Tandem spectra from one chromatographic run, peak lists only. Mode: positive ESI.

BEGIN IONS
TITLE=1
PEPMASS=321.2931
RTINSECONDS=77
73.092 62
104.972 66
125.868 71
162.936 81
162.973 999
164.967 190
180.981 156
182.975 127
189.980 66
198.994 66
222.966 65
240.988 333
241.986 131
242.983 74
243.970 63
246.123 63
252.926 80
259.005 109
END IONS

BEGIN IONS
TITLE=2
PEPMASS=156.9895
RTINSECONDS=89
87.993 89
90.004 84
97.993 527
98.993 157
106.963 101
106.997 797
107.999 193
108.992 81
113.961 122
116.003 999
116.999 96
125.009 211
126.007 93
133.018 86
133.972 102
136.999 215
146.007 428
147.002 151
END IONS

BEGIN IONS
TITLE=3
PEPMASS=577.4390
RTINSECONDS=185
151.073 282
177.090 313
195.091 290
215.185 317
231.096 290
237.108 301
245.114 282
263.126 706
290.099 282
357.199 293
361.199 436
363.213 301
429.261 321
431.237 274
445.258 654
461.253 417
463.251 278
575.323 999
END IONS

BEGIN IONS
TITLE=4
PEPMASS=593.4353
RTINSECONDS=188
151.064 219
165.055 262
173.094 219
209.112 224
245.116 356
246.118 257
247.128 203
261.116 219
265.149 257
309.155 216
335.184 196
345.172 196
347.175 198
447.231 175
459.241 183
461.255 236
479.247 244
591.312 999
END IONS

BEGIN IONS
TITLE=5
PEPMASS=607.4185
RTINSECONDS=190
137.058 492
203.029 822
204.108 469
219.098 730
247.132 599
263.119 577
265.139 999
266.021 569
266.147 753
289.072 630
289.135 538
343.148 815
355.077 692
375.173 730
399.182 968
445.255 553
575.319 477
604.346 484
END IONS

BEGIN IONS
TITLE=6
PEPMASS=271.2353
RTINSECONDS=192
134.104 706
145.099 719
147.079 706
153.022 653
155.057 799
161.027 999
165.127 733
167.088 693
169.065 693
172.120 986
174.059 840
178.105 799
189.084 719
191.074 759
211.154 733
221.012 706
241.091 679
255.172 826
END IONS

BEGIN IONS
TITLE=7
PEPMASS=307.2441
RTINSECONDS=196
135.079 431
143.085 471
145.098 460
147.111 483
157.100 437
159.109 471
161.096 556
163.119 528
171.097 511
231.138 681
235.166 488
263.198 477
271.167 528
273.184 840
275.193 431
289.174 545
291.198 624
305.175 999
END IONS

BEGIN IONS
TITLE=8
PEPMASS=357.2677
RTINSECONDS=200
52.903 128
113.010 131
149.095 157
169.100 126
175.087 144
177.089 142
177.123 131
181.100 155
185.077 175
207.127 128
275.160 184
315.195 166
337.171 148
338.183 144
339.187 408
340.194 399
355.083 244
355.187 999
END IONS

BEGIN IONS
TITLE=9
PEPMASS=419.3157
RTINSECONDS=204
131.042 220
138.046 220
139.034 296
143.016 209
167.009 216
191.062 403
192.093 205
197.098 205
219.099 300
235.130 296
245.115 475
247.048 209
305.178 258
331.151 239
335.120 293
341.201 308
345.114 224
417.224 999
END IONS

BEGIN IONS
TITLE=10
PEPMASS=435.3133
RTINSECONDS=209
219.102 333
221.114 999
222.120 282
243.107 90
247.086 117
275.125 173
303.153 100
308.161 88
346.169 91
349.156 88
351.174 95
355.188 102
359.218 234
360.219 142
387.176 162
399.252 111
401.190 104
433.219 269
END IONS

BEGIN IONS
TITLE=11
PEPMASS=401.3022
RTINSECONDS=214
147.040 423
147.112 546
149.072 446
153.071 469
157.101 546
177.091 415
193.001 400
207.118 392
210.056 515
220.109 461
227.110 461
263.091 407
267.097 461
294.047 384
367.195 407
371.137 523
381.209 384
399.216 999
END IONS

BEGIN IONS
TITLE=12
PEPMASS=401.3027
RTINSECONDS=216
90.106 524
91.051 635
97.065 615
145.152 585
147.006 504
149.091 938
185.093 515
195.028 524
216.066 545
223.127 555
245.113 999
245.141 515
257.118 706
265.132 515
289.080 565
347.910 515
351.216 827
365.276 545
END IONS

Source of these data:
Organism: Cyanobacteria
MS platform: maXis
Preparation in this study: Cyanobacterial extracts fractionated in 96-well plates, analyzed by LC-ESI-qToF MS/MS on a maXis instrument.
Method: LC-ESI-qToF MS/MS, maXis
Dataset: Cyanobacteria
Accession: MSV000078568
